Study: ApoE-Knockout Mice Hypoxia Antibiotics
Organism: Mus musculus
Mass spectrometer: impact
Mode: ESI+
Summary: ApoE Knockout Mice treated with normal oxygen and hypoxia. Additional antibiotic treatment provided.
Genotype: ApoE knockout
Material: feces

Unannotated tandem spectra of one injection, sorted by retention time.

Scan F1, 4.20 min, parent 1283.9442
#  Peak m/z  rel_int
1  104.1061  115
2  184.0733  999
3  185.0758  69
4  524.3705  551
5  525.3721  170
6  546.3510  72
7  758.5674  88
8  760.5860  289
9  761.5900  98
10  1283.9435  109

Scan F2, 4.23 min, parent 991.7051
#  Peak m/z  rel_int
1  104.1061  105
2  184.0730  574
3  185.0752  41
4  341.3047  47
5  367.3208  30
6  506.3596  91
7  524.3698  999
8  525.3728  254
9  526.3771  94

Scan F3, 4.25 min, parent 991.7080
#  Peak m/z  rel_int
1  104.1060  178
2  184.0731  600
3  341.3009  43
4  482.3242  33
5  504.2998  35
6  506.3602  70
7  524.3703  999
8  525.3732  329
9  526.3752  67

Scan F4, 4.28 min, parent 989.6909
#  Peak m/z  rel_int
1  104.1058  112
2  105.1095  30
3  184.0729  389
4  341.3035  39
5  506.3584  65
6  524.3700  999
7  525.3723  307
8  526.3801  52

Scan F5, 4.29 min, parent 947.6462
#  Peak m/z  rel_int
1  104.1062  212
2  184.0728  861
3  341.3044  720
4  426.3565  999
5  427.3608  181
6  464.3098  149
7  466.3272  349
8  482.3231  428
9  524.3682  983
10  525.3733  354

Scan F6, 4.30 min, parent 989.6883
#  Peak m/z  rel_int
1  104.1061  167
2  184.0727  403
3  185.0751  32
4  506.3608  44
5  524.3690  999
6  525.3726  291
7  526.3743  48

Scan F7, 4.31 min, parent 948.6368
#  Peak m/z  rel_int
1  104.1064  223
2  184.0741  316
3  341.3050  136
4  342.3110  96
5  426.3562  999
6  427.3610  248
7  466.3260  141
8  482.3234  120
9  524.3694  521
10  525.3726  146

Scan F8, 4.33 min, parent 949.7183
#  Peak m/z  rel_int
1  104.1055  54
2  184.0726  189
3  341.3044  50
4  426.3570  999
5  427.3604  322
6  428.3605  53
7  482.3255  35
8  524.3710  351
9  525.3721  94

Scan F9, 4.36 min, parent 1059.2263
#  Peak m/z  rel_int
1  104.1058  411
2  184.0727  406
3  487.2799  177
4  524.3693  999
5  525.3742  283
6  538.3890  189
7  539.3875  81
8  546.3510  725
9  547.3560  200
10  1047.7382  139

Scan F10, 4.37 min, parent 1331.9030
#  Peak m/z  rel_int
1  104.1058  278
2  184.0716  145
3  487.2778  296
4  524.3722  91
5  525.3710  60
6  546.3526  999
7  547.3564  287
8  1069.7124  313
9  1070.7206  194
10  1071.7135  86

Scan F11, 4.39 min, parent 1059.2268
#  Peak m/z  rel_int
1  104.1059  404
2  184.0730  597
3  487.2787  223
4  506.3665  84
5  524.3699  999
6  525.3723  292
7  538.3862  533
8  539.3896  195
9  546.3517  584
10  547.3562  141

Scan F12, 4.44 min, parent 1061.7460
#  Peak m/z  rel_int
1  104.1062  283
2  184.0727  588
3  185.0793  121
4  524.3033  114
5  524.3694  999
6  525.3719  302
7  538.3848  893
8  539.3917  243
9  546.3502  173
10  1061.7489  194
